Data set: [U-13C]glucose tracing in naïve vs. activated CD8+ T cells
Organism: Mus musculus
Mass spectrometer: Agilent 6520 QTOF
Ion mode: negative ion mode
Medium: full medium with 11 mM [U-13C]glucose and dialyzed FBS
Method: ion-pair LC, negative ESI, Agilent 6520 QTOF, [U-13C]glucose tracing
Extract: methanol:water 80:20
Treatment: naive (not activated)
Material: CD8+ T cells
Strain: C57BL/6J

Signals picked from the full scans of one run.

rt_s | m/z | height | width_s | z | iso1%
382 | 929.339 | 3.8e3 | 3 | - | -
382 | 1268.774 | 7.2e3 | 3 | 1 | 31
382 | 521.914 | 7.0e3 | 18 | - | -
382 | 725.875 | 6.4e3 | 3 | 1 | 31
382 | 1336.763 | 5.1e3 | 3 | 1 | 39
382 | 1234.782 | 4.4e3 | 3 | 1 | 31
382 | 895.345 | 3.7e3 | 3 | 2 | 56
382 | 316.948 | 9.0e4 | 19 | 1 | 6
382 | 589.901 | 7.6e3 | 4 | 1 | 41
382 | 1030.820 | 6.9e3 | 3 | 1 | 25
382 | 453.926 | 6.7e3 | 18 | - | -
382 | 861.351 | 4.1e3 | 3 | 2 | 123
382 | 1302.769 | 3.7e3 | 3 | 1 | 32
382 | 248.961 | 1.0e5 | 19 | - | -
382 | 657.887 | 5.6e3 | 5 | 1 | 38
382 | 929.841 | 4.6e3 | 4 | 1 | 39
383 | 900.353 | 3.8e3 | 2 | 1 | 29
383 | 871.869 | 9.5e3 | 2 | 1 | 24
383 | 1007.845 | 6.3e3 | 2 | 1 | 29
383 | 1075.833 | 4.8e3 | 2 | 1 | 33
383 | 1143.819 | 4.2e3 | 2 | 1 | 32
383 | 667.906 | 1.5e4 | 3 | 1 | 19
383 | 735.894 | 1.2e4 | 3 | 1 | 22
383 | 803.882 | 1.0e4 | 2 | - | -
383 | 939.857 | 7.9e3 | 2 | - | -
383 | 531.932 | 1.9e4 | 3 | - | -
383 | 463.945 | 1.8e4 | 3 | 1 | 16
383 | 599.920 | 1.6e4 | 3 | - | -
384 | 395.957 | 2.3e4 | 2 | 1 | 12
384 | 814.903 | 5.5e3 | 2 | 1 | 28
384 | 882.890 | 4.6e3 | 2 | 1 | 31
384 | 950.880 | 4.3e3 | 2 | 1 | 33
384 | 191.994 | 5.3e4 | 2 | 1 | 5
384 | 327.970 | 2.3e4 | 2 | 1 | 10
384 | 259.982 | 2.3e4 | 2 | 1 | 6
384 | 474.966 | 8.9e3 | 2 | 1 | 14
384 | 678.928 | 7.3e3 | 2 | 1 | 24
384 | 746.915 | 7.1e3 | 2 | 1 | 23
384 | 610.941 | 7.0e3 | 2 | 1 | 18
384 | 124.007 | 8.0e4 | 2 | 1 | 4
384 | 271.004 | 1.2e4 | 1 | - | -
384 | 406.979 | 8.3e3 | 2 | 1 | 10
384 | 542.954 | 7.9e3 | 2 | 1 | 18
384 | 338.991 | 5.7e3 | 2 | - | -
384 | 181.967 | 4.8e3 | 1 | - | -
384 | 181.071 | 9.3e3 | 4 | - | -
386 | 956.782 | 3.8e3 | 2 | 1 | 34
386 | 616.846 | 7.0e3 | 2 | - | -
386 | 684.834 | 5.8e3 | 3 | - | -
386 | 752.820 | 4.9e3 | 2 | - | -
386 | 820.807 | 4.3e3 | 2 | - | -
386 | 888.795 | 3.9e3 | 2 | 1 | 28
386 | 548.858 | 7.5e3 | 3 | 1 | 11
386 | 526.876 | 6.5e3 | 3 | 1 | 10
387 | 390.901 | 1.3e4 | 4 | 1 | 5
387 | 458.888 | 9.0e3 | 4 | 1 | 10
387 | 758.786 | 4.2e3 | 3 | - | -
387 | 668.817 | 4.0e3 | 4 | - | -
387 | 322.914 | 1.7e4 | 5 | 1 | 5
387 | 690.799 | 4.1e3 | 4 | - | -
387 | 600.829 | 5.3e3 | 4 | - | -
387 | 254.926 | 2.1e4 | 5 | - | -
388 | 532.842 | 6.8e3 | 4 | 1 | 8
388 | 118.041 | 1.7e4 | 3 | - | -
388 | 149.055 | 7.6e3 | 3 | - | -
388 | 61.021 | 6.8e3 | 3 | - | -
389 | 185.076 | 1.1e5 | 3 | 1 | 1
389 | 231.081 | 4.1e4 | 3 | 1 | 2
389 | 92.034 | 3.2e4 | 3 | - | -
389 | 167.065 | 1.4e4 | 4 | - | -
389 | 105.037 | 7.0e3 | 3 | - | -
389 | 74.024 | 5.7e3 | 4 | - | -
389 | 123.048 | 1.3e4 | 4 | - | -
389 | 328.879 | 7.7e3 | 5 | - | -
389 | 184.072 | 7.0e3 | 3 | - | -
389 | 606.798 | 5.4e3 | 5 | - | -
389 | 298.065 | 3.7e3 | 5 | - | -
389 | 299.069 | 6.6e4 | 4 | 1 | 3
389 | 464.854 | 7.7e3 | 5 | - | -
389 | 374.886 | 4.8e3 | 5 | - | -
390 | 396.866 | 7.6e3 | 5 | - | -
390 | 232.944 | 1.4e4 | 6 | - | -
390 | 544.775 | 5.2e3 | 4 | - | -
390 | 732.722 | 4.0e3 | 3 | - | -
390 | 448.840 | 8.6e3 | 4 | - | -
390 | 470.821 | 7.1e3 | 4 | - | -
390 | 306.899 | 9.9e3 | 4 | - | -
390 | 352.903 | 9.0e3 | 4 | - | -
390 | 710.738 | 4.5e3 | 2 | - | -
391 | 164.957 | 5.2e4 | 6 | - | -
391 | 522.792 | 7.6e3 | 3 | - | -
391 | 266.905 | 5.9e3 | 3 | - | -
391 | 784.693 | 5.5e3 | 2 | - | -
391 | 800.708 | 3.9e3 | 3 | - | -
391 | 500.810 | 1.2e4 | 3 | - | -
391 | 762.709 | 9.8e3 | 2 | - | -
391 | 426.856 | 9.6e3 | 3 | - | -
391 | 1033.988 | 9.3e3 | 9 | - | -
391 | 642.751 | 9.1e3 | 2 | - | -
391 | 680.749 | 5.2e3 | 4 | - | -
391 | 955.972 | 4.8e3 | 3 | 1 | 31
391 | 904.652 | 4.3e3 | 2 | - | -
391 | 284.916 | 2.2e4 | 4 | - | -
391 | 620.769 | 1.5e4 | 2 | - | -
391 | 740.727 | 1.2e4 | 2 | - | -
391 | 358.869 | 1.0e4 | 3 | - | -
391 | 404.874 | 8.2e3 | 3 | - | -
391 | 538.808 | 7.5e3 | 5 | 1 | 9
391 | 882.670 | 5.1e3 | 2 | - | -
391 | 549.800 | 4.8e3 | 2 | - | -
391 | 609.779 | 4.6e3 | 2 | - | -
391 | 560.790 | 3.7e3 | 2 | - | -
391 | 598.786 | 2.1e4 | 2 | - | -
391 | 478.828 | 1.6e4 | 2 | - | -
391 | 223.050 | 1.4e4 | 5 | - | -
391 | 860.687 | 6.5e3 | 2 | - | -
391 | 658.767 | 6.4e3 | 3 | - | -
391 | 669.757 | 4.7e3 | 1 | - | -
392 | 221.053 | 4.8e4 | 5 | - | -
392 | 718.745 | 1.6e4 | 2 | - | -
392 | 838.704 | 8.9e3 | 1 | - | -
392 | 516.826 | 7.5e3 | 1 | - | -
392 | 527.817 | 7.0e3 | 1 | - | -
392 | 587.796 | 6.5e3 | 1 | 1 | 13
392 | 647.775 | 6.0e3 | 1 | 1 | 11
392 | 707.756 | 5.6e3 | 1 | - | -
392 | 958.663 | 4.8e3 | 1 | - | -
392 | 318.877 | 4.5e3 | 2 | - | -
392 | 827.712 | 4.4e3 | 1 | - | -
392 | 767.735 | 4.2e3 | 1 | - | -
392 | 887.693 | 3.7e3 | 1 | - | -
392 | 636.784 | 8.8e3 | 1 | - | -
392 | 756.742 | 6.6e3 | 1 | - | -
392 | 876.701 | 5.6e3 | 1 | - | -
392 | 996.660 | 4.5e3 | 1 | - | -
392 | 947.670 | 3.7e3 | 1 | - | -
392 | 198.918 | 2.4e4 | 4 | - | -
392 | 216.929 | 7.6e4 | 4 | - | -
392 | 210.963 | 1.5e4 | 2 | - | -
393 | 78.959 | 5.5e4 | 3 | - | -
393 | 194.948 | 4.1e5 | 2 | 1 | 0
393 | 96.970 | 3.9e5 | 4 | 1 | 0
393 | 176.937 | 2.2e5 | 1 | - | -
393 | 296.898 | 7.3e3 | 1 | - | -
393 | 283.054 | 9.4e5 | 2 | 1 | 1
393 | 282.050 | 5.2e4 | 2 | - | -
393 | 277.033 | 5.7e3 | 2 | - | -
393 | 516.826 | 4.7e3 | 3 | - | -
393 | 756.743 | 3.7e3 | 2 | - | -
394 | 636.785 | 5.5e3 | 1 | - | -
394 | 598.787 | 9.4e3 | 3 | - | -
394 | 838.704 | 4.8e3 | 3 | - | -
394 | 179.055 | 4.6e3 | 4 | - | -
394 | 527.816 | 3.8e3 | 3 | - | -
394 | 718.745 | 8.1e3 | 3 | 1 | 6
394 | 620.768 | 7.1e3 | 3 | - | -
394 | 740.728 | 6.0e3 | 3 | - | -
394 | 124.007 | 5.1e3 | 4 | - | -
394 | 221.053 | 4.8e5 | 2 | - | -
394 | 223.050 | 1.6e5 | 2 | 1 | 0
394 | 220.049 | 2.8e4 | 2 | - | -
394 | 379.145 | 1.9e4 | 2 | - | -
394 | 118.041 | 1.3e4 | 3 | - | -
394 | 222.048 | 1.1e4 | 2 | - | -
394 | 167.065 | 1.1e4 | 3 | - | -
394 | 478.828 | 1.0e4 | 3 | - | -
394 | 358.869 | 6.9e3 | 3 | - | -
394 | 184.072 | 6.0e3 | 3 | - | -
394 | 446.975 | 5.7e3 | 2 | - | -
394 | 762.709 | 4.6e3 | 2 | - | -
394 | 74.024 | 3.9e3 | 3 | - | -
394 | 424.994 | 3.7e3 | 2 | - | -
395 | 185.076 | 9.4e4 | 3 | - | -
395 | 231.081 | 3.5e4 | 3 | 1 | 2
395 | 92.034 | 2.4e4 | 3 | - | -
395 | 123.048 | 1.1e4 | 3 | - | -
395 | 222.049 | 1.0e4 | 2 | - | -
395 | 299.069 | 8.0e3 | 2 | - | -
395 | 500.811 | 6.6e3 | 2 | - | -
395 | 149.055 | 6.0e3 | 3 | - | -
395 | 61.021 | 5.3e3 | 3 | - | -
395 | 105.038 | 4.8e3 | 2 | - | -
395 | 380.851 | 3.8e3 | 2 | - | -
395 | 378.144 | 7.3e3 | 3 | - | -
397 | 154.928 | 4.3e3 | 5 | - | -
397 | 955.972 | 6.4e3 | 5 | - | -
399 | 191.019 | 1.7e4 | 9 | 1 | 9
400 | 385.963 | 1.3e4 | 3 | - | -
400 | 1033.988 | 1.2e4 | 9 | 1 | 24
400 | 287.986 | 8.0e3 | 3 | 1 | 11
400 | 407.945 | 6.2e3 | 3 | 1 | 8
401 | 146.046 | 4.2e5 | 2 | 1 | 8
401 | 244.022 | 5.0e4 | 3 | 1 | 10
401 | 315.080 | 2.1e4 | 2 | 1 | 16
401 | 102.056 | 9.1e3 | 2 | 1 | 12
401 | 214.032 | 6.3e3 | 3 | 1 | 14
401 | 505.922 | 6.2e3 | 3 | 1 | 14
401 | 337.061 | 5.6e3 | 2 | 1 | 18
401 | 457.020 | 4.6e3 | 2 | 1 | 18
401 | 527.903 | 3.7e3 | 3 | 1 | 11
401 | 266.004 | 3.5e4 | 3 | 1 | 10
401 | 128.035 | 1.2e4 | 2 | - | -
401 | 130.050 | 1.2e4 | 3 | - | -
402 | 306.076 | 8.5e4 | 2 | 1 | 15
402 | 426.035 | 1.1e4 | 2 | 1 | 16
402 | 545.993 | 4.3e3 | 2 | 1 | 21
402 | 328.058 | 3.8e3 | 2 | - | -
403 | 382.075 | 2.5e4 | 2 | 1 | 19
403 | 502.033 | 4.1e3 | 2 | 1 | 22
404 | 118.050 | 1.8e4 | 3 | - | -
404 | 216.027 | 7.3e3 | 3 | - | -
404 | 357.968 | 3.7e3 | 2 | - | -
405 | 238.009 | 8.0e3 | 3 | - | -
405 | 154.928 | 4.9e3 | 7 | - | -
405 | 186.038 | 4.9e3 | 3 | - | -
406 | 284.916 | 3.9e3 | 7 | - | -
406 | 113.989 | 5.7e3 | 18 | - | -
407 | 164.956 | 1.2e4 | 8 | - | -
410 | 191.019 | 1.1e4 | 10 | - | -
410 | 200.017 | 4.1e3 | 6 | - | -
411 | 364.118 | 7.8e3 | 2 | 1 | 23
412 | 251.989 | 2.8e4 | 6 | - | -
412 | 287.050 | 6.3e4 | 3 | 1 | 17
412 | 230.007 | 2.3e4 | 4 | 1 | 9
412 | 115.003 | 1.1e4 | 3 | 1 | 11
412 | 114.018 | 4.1e3 | 2 | - | -
412 | 132.030 | 7.2e5 | 3 | 1 | 9
412 | 88.040 | 1.3e4 | 3 | 1 | 10
412 | 428.990 | 4.0e3 | 4 | 1 | 22
412 | 407.008 | 1.0e4 | 4 | 1 | 22
412 | 371.948 | 8.2e3 | 6 | - | -
412 | 442.069 | 5.5e3 | 3 | 1 | 31
412 | 309.031 | 4.7e3 | 4 | - | -
416 | 164.956 | 5.8e3 | 4 | - | -
416 | 96.969 | 5.8e4 | 5 | - | -
417 | 112.986 | 2.5e5 | 7 | - | -
417 | 68.996 | 5.9e4 | 6 | - | -
417 | 78.959 | 1.1e4 | 5 | - | -
418 | 213.049 | 4.8e3 | 1 | - | -
418 | 243.039 | 4.5e4 | 1 | 1 | 7
418 | 265.021 | 1.3e4 | 1 | 1 | 7
418 | 313.113 | 1.6e4 | 1 | 1 | 14
418 | 357.050 | 1.3e4 | 1 | 1 | 8
418 | 145.062 | 2.5e5 | 2 | 1 | 6
418 | 405.143 | 1.1e4 | 1 | 1 | 18
418 | 127.051 | 8.4e3 | 2 | - | -
419 | 757.253 | 9.0e3 | 1 | 1 | 34
419 | 237.092 | 1.2e6 | 8 | 1 | 10
420 | 1158.094 | 4.3e3 | 5 | - | -
421 | 475.192 | 4.4e5 | 7 | 1 | 21
421 | 104.035 | 6.3e3 | 2 | - | -
423 | 336.071 | 1.2e4 | 11 | - | -
425 | 335.069 | 1.2e5 | 11 | - | -
425 | 337.066 | 7.5e3 | 11 | - | -
425 | 499.171 | 9.7e3 | 10 | - | -
425 | 245.043 | 1.4e4 | 3 | 1 | 7
426 | 497.173 | 8.2e4 | 9 | 1 | 21
427 | 757.253 | 1.3e4 | 5 | 1 | 33
427 | 131.046 | 4.2e4 | 3 | - | -
427 | 229.023 | 5.1e3 | 2 | - | -
427 | 132.042 | 3.7e3 | 2 | - | -
427 | 391.127 | 5.6e3 | 3 | 1 | 21
428 | 357.050 | 1.2e4 | 3 | 1 | 11
428 | 617.130 | 4.0e3 | 3 | 1 | 19
429 | 305.079 | 7.4e3 | 5 | 1 | 19
430 | 494.194 | 3.7e4 | 3 | 1 | 21
430 | 388.148 | 3.8e3 | 3 | - | -
431 | 370.088 | 1.0e4 | 3 | 1 | 15
431 | 305.109 | 8.4e3 | 2 | - | -
431 | 302.101 | 1.8e5 | 3 | 1 | 10
431 | 354.071 | 6.1e4 | 3 | 1 | 10
431 | 242.079 | 3.0e4 | 3 | 1 | 10
431 | 292.072 | 2.2e4 | 3 | 1 | 9
431 | 602.181 | 7.9e3 | 2 | 1 | 29
431 | 868.275 | 4.1e3 | 2 | 1 | 30
431 | 345.079 | 1.7e4 | 4 | 1 | 15
431 | 357.074 | 4.2e3 | 1 | - | -
433 | 357.051 | 3.9e3 | 4 | 1 | 14
433 | 96.968 | 4.3e4 | 41 | - | -
434 | 194.946 | 5.1e3 | 8 | - | -
434 | 164.955 | 5.3e3 | 8 | - | -
435 | 301.053 | 1.0e4 | 3 | - | -
435 | 132.030 | 4.5e3 | 10 | - | -
436 | 216.925 | 4.7e3 | 6 | - | -
437 | 274.104 | 9.0e3 | 2 | 1 | 13
440 | 585.167 | 4.4e3 | 2 | - | -
440 | 412.036 | 4.4e3 | 4 | - | -
440 | 214.048 | 1.5e5 | 3 | 1 | 6
440 | 292.080 | 9.4e4 | 3 | 1 | 4
440 | 312.025 | 1.7e4 | 3 | 1 | 7
440 | 451.088 | 8.3e3 | 2 | - | -
440 | 529.118 | 8.3e3 | 3 | 1 | 13
440 | 334.005 | 7.6e3 | 4 | - | -
440 | 429.104 | 6.7e3 | 2 | 1 | 15
440 | 382.121 | 6.1e3 | 2 | 1 | 8
440 | 291.077 | 5.4e3 | 3 | - | -
440 | 217.058 | 4.2e3 | 3 | - | -
440 | 282.036 | 6.7e3 | 3 | 1 | 15
441 | 528.190 | 5.5e3 | 2 | - | -
441 | 313.135 | 1.3e4 | 2 | - | -
443 | 168.043 | 1.5e4 | 5 | 1 | 6
443 | 280.034 | 1.4e4 | 5 | 1 | 9
443 | 228.064 | 3.7e4 | 6 | 1 | 7
443 | 218.035 | 5.3e3 | 9 | - | -
444 | 955.972 | 5.7e3 | 41 | - | -
449 | 215.032 | 6.6e4 | 3 | 1 | 7
449 | 277.033 | 1.3e4 | 3 | 1 | 9
449 | 179.055 | 1.3e4 | 3 | - | -
449 | 225.061 | 1.4e5 | 3 | 1 | 9
450 | 237.091 | 1.7e4 | 3 | 1 | 15
450 | 320.075 | 1.1e4 | 3 | 1 | 16
450 | 132.030 | 7.9e3 | 4 | - | -
450 | 231.081 | 4.0e3 | 4 | - | -
450 | 591.248 | 3.7e3 | 2 | 1 | 12
451 | 140.011 | 7.7e4 | 7 | 1 | 3
451 | 303.012 | 5.8e3 | 5 | - | -
451 | 281.030 | 1.8e4 | 5 | 1 | 7
451 | 400.990 | 4.7e3 | 5 | - | -
451 | 237.988 | 1.7e4 | 8 | - | -
451 | 78.959 | 1.1e4 | 12 | - | -
451 | 259.968 | 6.6e3 | 9 | - | -
452 | 207.999 | 6.5e3 | 8 | - | -
454 | 494.168 | 6.2e3 | 8 | 1 | 6
458 | 389.125 | 1.0e4 | 6 | - | -
459 | 451.124 | 9.8e3 | 9 | - | -
459 | 399.153 | 4.0e3 | 3 | - | -
470 | 209.081 | 7.9e3 | 6 | 1 | 9
470 | 231.063 | 4.5e3 | 6 | 1 | 11
470 | 271.081 | 1.3e4 | 6 | 1 | 10
470 | 383.192 | 9.1e3 | 4 | - | -
471 | 131.082 | 7.5e3 | 4 | - | -
471 | 287.097 | 6.1e3 | 5 | 1 | 15
471 | 173.104 | 1.5e5 | 5 | 1 | 8
471 | 347.216 | 1.1e4 | 3 | 1 | 18
471 | 401.090 | 9.0e3 | 6 | 1 | 14
471 | 293.061 | 7.1e3 | 6 | - | -
471 | 619.302 | 6.8e3 | 4 | 1 | 30
471 | 521.328 | 6.4e3 | 3 | 1 | 27
471 | 557.304 | 6.2e3 | 4 | 1 | 24
471 | 369.198 | 1.8e4 | 4 | 1 | 17
471 | 445.192 | 5.8e3 | 4 | - | -
472 | 241.091 | 9.7e3 | 7 | - | -
472 | 382.121 | 6.0e3 | 3 | - | -
472 | 248.960 | 2.0e4 | 7 | 1 | 6
476 | 154.062 | 4.2e4 | 3 | 1 | 9
477 | 268.055 | 5.9e3 | 3 | 1 | 16
478 | 145.098 | 1.1e4 | 3 | 1 | 10
478 | 213.085 | 3.6e3 | 4 | - | -
492 | 296.038 | 7.7e3 | 2 | - | -
493 | 611.145 | 4.2e4 | 3 | 1 | 32
493 | 633.126 | 8.4e3 | 3 | 1 | 39
493 | 333.059 | 6.7e3 | 3 | - | -
495 | 425.081 | 1.1e5 | 3 | 1 | 20
495 | 447.062 | 1.3e4 | 3 | 1 | 21
495 | 523.048 | 6.4e3 | 3 | 1 | 20
497 | 239.016 | 3.7e4 | 3 | 1 | 10
497 | 260.998 | 4.2e3 | 3 | 1 | 10
504 | 445.052 | 6.8e3 | 6 | - | -
514 | 248.960 | 5.0e3 | 2 | - | -
516 | 102.936 | 6.8e3 | 2 | - | -
516 | 192.928 | 7.1e3 | 4 | - | -
516 | 340.857 | 6.9e3 | 4 | 1 | 12
516 | 148.926 | 4.0e3 | 3 | - | -
517 | 146.929 | 1.2e4 | 2 | - | -
518 | 338.859 | 6.1e3 | 3 | 1 | 12
518 | 180.899 | 4.5e3 | 14 | - | -
518 | 190.928 | 1.7e4 | 16 | - | -
518 | 146.937 | 1.6e4 | 5 | - | -
518 | 336.859 | 6.7e3 | 3 | 1 | 15
518 | 136.908 | 3.8e3 | 7 | - | -
520 | 304.909 | 9.8e3 | 6 | 1 | 22
521 | 114.989 | 4.9e3 | 7 | - | -
521 | 272.959 | 9.1e3 | 4 | 1 | 32
521 | 158.978 | 2.4e4 | 6 | 1 | 16
522 | 162.838 | 4.9e3 | 7 | - | -
523 | 160.842 | 4.9e3 | 7 | - | -
523 | 238.858 | 3.8e3 | 12 | - | -
527 | 240.909 | 3.6e3 | 17 | - | -
528 | 196.891 | 3.7e3 | 18 | - | -
536 | 189.931 | 4.1e3 | 3 | - | -
540 | 174.956 | 4.1e4 | 10 | 1 | 5
541 | 304.914 | 1.5e4 | 6 | - | -
541 | 320.886 | 4.9e3 | 12 | - | -
541 | 434.871 | 4.2e3 | 5 | 1 | 12
541 | 242.943 | 4.2e3 | 14 | - | -
542 | 164.929 | 5.1e3 | 9 | - | -
551 | 248.960 | 1.5e4 | 118 | 1 | 7
633 | 206.972 | 6.0e3 | 5 | - | -
